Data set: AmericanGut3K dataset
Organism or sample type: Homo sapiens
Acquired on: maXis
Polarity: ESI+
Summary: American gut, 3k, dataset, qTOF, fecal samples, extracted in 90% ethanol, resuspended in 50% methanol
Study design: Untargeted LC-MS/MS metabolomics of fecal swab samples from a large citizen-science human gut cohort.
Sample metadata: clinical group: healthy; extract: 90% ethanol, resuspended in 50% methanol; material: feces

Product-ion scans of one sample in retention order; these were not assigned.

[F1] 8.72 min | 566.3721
productMz: [89.0622, 116.0751, 117.0901, 142.0745, 227.2018, 255.2403, 282.2815, 283.2747, 284.2677, 299.3043, 310.2795, 310.3056, 523.4216, 563.3195, 563.3906, 563.9220, 564.4847, 566.3730]
relInt: [5, 6, 7, 5, 38, 6, 19, 5, 8, 7, 7, 8, 5, 5, 6, 8, 5, 100]

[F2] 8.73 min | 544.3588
productMz: [81.0317, 87.0404, 97.0959, 121.1016, 124.0807, 133.0871, 134.0860, 227.2000, 228.2034, 255.2381, 315.1001, 430.5198, 463.4695, 524.2802, 541.3830, 541.5425, 542.4426, 544.3597]
relInt: [11, 6, 6, 7, 7, 21, 7, 48, 14, 12, 8, 7, 7, 7, 11, 10, 6, 100]

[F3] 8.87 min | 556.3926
productMz: [87.0436, 117.0923, 124.0867, 159.0971, 161.1219, 167.1407, 175.1311, 191.1818, 227.2063, 277.2191, 351.2732, 536.5876, 553.3420, 553.4058, 554.4149]
relInt: [4, 15, 10, 5, 4, 5, 22, 6, 5, 9, 4, 4, 6, 100, 53]

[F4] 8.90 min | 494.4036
productMz: [98.9836, 99.0794, 123.1136, 133.0850, 227.1964, 267.1678, 269.1707, 282.3214, 315.2997, 375.2151, 423.2037, 435.3583, 436.3643, 447.4122, 457.3423, 459.1255, 462.4246, 494.4094]
relInt: [100, 8, 7, 14, 6, 22, 7, 5, 6, 5, 9, 24, 10, 5, 13, 5, 5, 7]

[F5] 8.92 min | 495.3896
productMz: [85.1035, 97.1005, 98.9846, 111.1184, 116.9883, 158.1155, 229.0477, 267.1718, 283.1733, 375.3557, 435.3672, 457.3465, 478.3239, 492.4511]
relInt: [5, 5, 100, 4, 5, 5, 5, 14, 5, 5, 12, 7, 4, 5]

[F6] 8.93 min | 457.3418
productMz: [149.1356, 170.0861, 224.1217, 275.1112, 287.1461, 400.2510, 411.2356, 437.4172, 452.8393, 454.4359, 455.0855, 455.1836, 457.3463]
relInt: [13, 6, 6, 9, 6, 10, 14, 7, 6, 11, 7, 7, 100]

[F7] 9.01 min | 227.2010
productMz: [168.1430, 169.1017, 187.9273, 227.2020]
relInt: [9, 11, 5, 100]

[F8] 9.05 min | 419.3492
productMz: [98.9796, 125.0583, 135.1237, 137.0620, 141.1633, 153.0544, 154.0569, 155.0612, 165.0876, 175.0761, 192.1827, 216.1830, 222.1427, 268.7884, 359.0886, 371.2307, 417.3422, 419.3543]
relInt: [5, 17, 7, 7, 7, 100, 10, 8, 8, 6, 5, 6, 5, 6, 4, 5, 7, 99]

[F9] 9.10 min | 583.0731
productMz: [89.0612, 102.0603, 133.0914, 166.0878, 200.9097, 227.2005, 229.1376, 233.1760, 239.2336, 244.1728, 255.2321, 309.3098, 313.1949, 371.2258, 580.3985, 580.8921, 581.2512, 581.3903]
relInt: [12, 12, 20, 12, 12, 32, 14, 13, 11, 16, 29, 12, 16, 12, 100, 37, 15, 27]

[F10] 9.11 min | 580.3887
productMz: [89.0612, 90.0686, 117.0927, 183.1715, 186.1242, 215.1470, 227.2019, 233.1727, 244.1693, 255.2301, 277.2116, 282.2786, 283.2688, 295.2251, 310.3210, 324.2867, 577.3877, 580.3847]
relInt: [12, 10, 20, 10, 14, 12, 27, 15, 10, 19, 30, 14, 15, 18, 10, 21, 10, 100]

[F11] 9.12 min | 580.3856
productMz: [81.0290, 117.0883, 121.1018, 171.2133, 227.2034, 243.1583, 255.2364, 277.2104, 278.2267, 282.2899, 283.2632, 295.2233, 299.2864, 310.3118, 311.3012, 339.3006, 564.5696, 580.3890]
relInt: [19, 27, 12, 13, 20, 14, 57, 55, 13, 20, 15, 35, 13, 20, 14, 13, 15, 100]

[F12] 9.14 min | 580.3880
productMz: [81.0301, 119.0866, 149.1041, 175.1473, 186.1243, 227.2052, 255.2295, 277.2160, 280.2622, 295.2213, 295.2692, 297.2596, 310.3069, 313.2950, 341.3257, 577.3788, 578.4133, 580.3868]
relInt: [23, 12, 13, 12, 15, 18, 38, 31, 12, 19, 17, 11, 37, 16, 12, 12, 18, 100]

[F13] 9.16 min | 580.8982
productMz: [81.0309, 83.0874, 117.0911, 189.1283, 199.1055, 238.9636, 239.1633, 248.9301, 255.2302, 277.2149, 282.2787, 296.2610, 297.2515, 560.2861, 563.5441, 564.5785, 579.2435, 580.8936]
relInt: [24, 19, 42, 19, 20, 18, 28, 20, 24, 45, 30, 33, 24, 21, 24, 43, 49, 100]

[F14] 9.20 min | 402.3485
productMz: [123.0422, 137.0594, 138.0680, 149.0587, 150.0674, 155.1439, 159.0845, 163.0735, 165.0830, 177.0908, 191.1095, 199.0749, 205.1194, 227.1965, 355.3307, 377.3269, 400.2690, 402.3486]
relInt: [5, 30, 23, 5, 6, 4, 5, 21, 5, 25, 10, 7, 6, 4, 4, 3, 4, 100]

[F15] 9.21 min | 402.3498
productMz: [108.0601, 137.0590, 138.0680, 138.8952, 150.0678, 152.0762, 163.0757, 177.0928, 178.0922, 191.1051, 202.0667, 218.1053, 254.1674, 283.8052, 317.1625, 327.2039, 400.3625, 402.3498]
relInt: [3, 28, 6, 2, 9, 3, 2, 17, 5, 10, 2, 3, 3, 3, 3, 2, 3, 100]

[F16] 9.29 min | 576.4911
productMz: [117.0908, 149.0974, 171.1380, 177.1313, 227.2015, 228.2076, 229.1959, 274.1984, 275.1918, 281.3013, 303.0779, 310.3063, 324.2948, 499.3402, 573.3699, 573.4478, 574.3688, 576.4969]
relInt: [8, 17, 21, 12, 100, 23, 10, 11, 9, 9, 9, 12, 11, 10, 17, 10, 19, 11]

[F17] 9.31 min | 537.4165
productMz: [89.0617, 101.0670, 101.0962, 116.0781, 254.2540, 255.2307, 278.9247, 281.2988, 282.2776, 283.2759, 299.0733, 299.3089, 309.1775, 371.0989, 419.3900, 428.4971, 535.3303, 537.4175]
relInt: [6, 6, 9, 6, 7, 7, 8, 31, 100, 25, 7, 6, 6, 10, 6, 7, 11, 64]

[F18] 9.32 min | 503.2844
productMz: [117.0877, 162.0556, 207.1210, 221.1434, 239.2368, 245.1593, 250.2438, 259.8172, 282.8607, 312.2677, 381.0111, 393.3393, 397.1385, 420.3623, 457.2832, 459.0048, 501.3768, 503.2840]
relInt: [5, 7, 10, 10, 7, 5, 7, 5, 7, 8, 7, 13, 7, 5, 9, 11, 18, 100]

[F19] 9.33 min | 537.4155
productMz: [87.0452, 88.0503, 107.0664, 107.0870, 111.1147, 171.1335, 198.9111, 250.2520, 256.2682, 260.1653, 282.2787, 283.2778, 299.3073, 311.3011, 357.1884, 476.3151, 534.3782, 537.4114]
relInt: [31, 12, 8, 9, 7, 10, 11, 7, 10, 9, 100, 22, 15, 7, 7, 7, 22, 77]

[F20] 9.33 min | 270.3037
productMz: [171.0806, 189.1137, 200.0409, 247.0239, 254.0542]
relInt: [100, 82, 65, 68, 56]

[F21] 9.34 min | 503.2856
productMz: [105.0669, 121.0977, 164.1020, 203.1824, 235.2067, 261.1709, 284.3288, 311.2917, 367.2730, 458.2641, 460.9962, 477.4055, 493.4928, 500.4478, 500.4872, 501.3223, 501.3733, 503.2845]
relInt: [8, 6, 7, 11, 9, 6, 8, 6, 6, 9, 7, 6, 6, 6, 8, 14, 23, 100]

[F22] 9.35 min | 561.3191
productMz: [81.0310, 98.9848, 124.0685, 124.0872, 125.0851, 126.0551, 145.1231, 213.1560, 228.1995, 281.2950, 282.2798, 285.2440, 309.3241, 310.3101, 515.3262, 528.5119, 559.3811, 561.3232]
relInt: [5, 7, 4, 23, 7, 5, 4, 5, 4, 20, 100, 4, 15, 72, 9, 4, 40, 54]

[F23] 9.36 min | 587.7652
productMz: [81.0711, 87.0436, 99.0778, 117.0909, 137.1056, 146.0936, 146.1102, 175.1302, 176.1314, 177.1333, 204.1563, 233.1764, 291.2156, 451.3759, 558.0170, 585.3595, 585.3995, 586.0414]
relInt: [10, 17, 15, 100, 19, 14, 15, 45, 28, 9, 20, 17, 10, 11, 17, 9, 19, 10]

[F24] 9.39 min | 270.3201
productMz: [141.1232, 209.2091, 232.1260, 270.3171]
relInt: [5, 6, 6, 100]

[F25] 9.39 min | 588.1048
productMz: [77.0588, 81.0245, 101.0597, 108.0846, 117.0899, 135.0961, 146.1069, 175.1330, 233.1777, 289.2000, 311.2988, 352.2527, 366.2706, 448.8116, 506.9868, 558.0100, 586.0620, 586.5049]
relInt: [12, 8, 10, 8, 100, 9, 13, 38, 19, 9, 12, 10, 12, 10, 9, 9, 27, 9]

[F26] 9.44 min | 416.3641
productMz: [149.0960, 150.0684, 151.0750, 152.0783, 161.0953, 163.0755, 165.0917, 177.0891, 191.1064, 205.1244, 416.3664]
relInt: [4, 11, 72, 8, 3, 3, 3, 4, 19, 3, 100]

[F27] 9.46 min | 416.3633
productMz: [123.0821, 150.0690, 151.0745, 152.0784, 163.0757, 177.0902, 191.1062, 205.1230, 416.3638]
relInt: [4, 7, 57, 6, 2, 7, 17, 4, 100]

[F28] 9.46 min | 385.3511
productMz: [95.0881, 97.0640, 97.0996, 133.0905, 149.1308, 177.1250, 189.1999, 245.2309, 254.2489, 281.1886, 322.3227, 329.1425, 338.1765, 338.3419, 339.3439, 341.1988, 351.1968, 383.3991]
relInt: [25, 34, 33, 25, 26, 36, 31, 24, 28, 19, 21, 23, 21, 100, 48, 91, 26, 20]

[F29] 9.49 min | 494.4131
productMz: [98.9840, 100.9914, 257.2618, 267.1731, 268.1775, 435.2801, 435.3574, 453.3328]
relInt: [100, 4, 4, 10, 5, 5, 12, 4]

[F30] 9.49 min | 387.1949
productMz: [117.0877, 133.0998, 169.1014, 187.1295, 199.0970, 207.1392, 220.1127, 238.1613, 325.1875, 341.1849, 345.9216, 368.3419, 385.2013, 385.2526, 385.3003, 385.3471]
relInt: [28, 23, 24, 20, 29, 35, 25, 31, 20, 20, 14, 17, 17, 100, 28, 73]
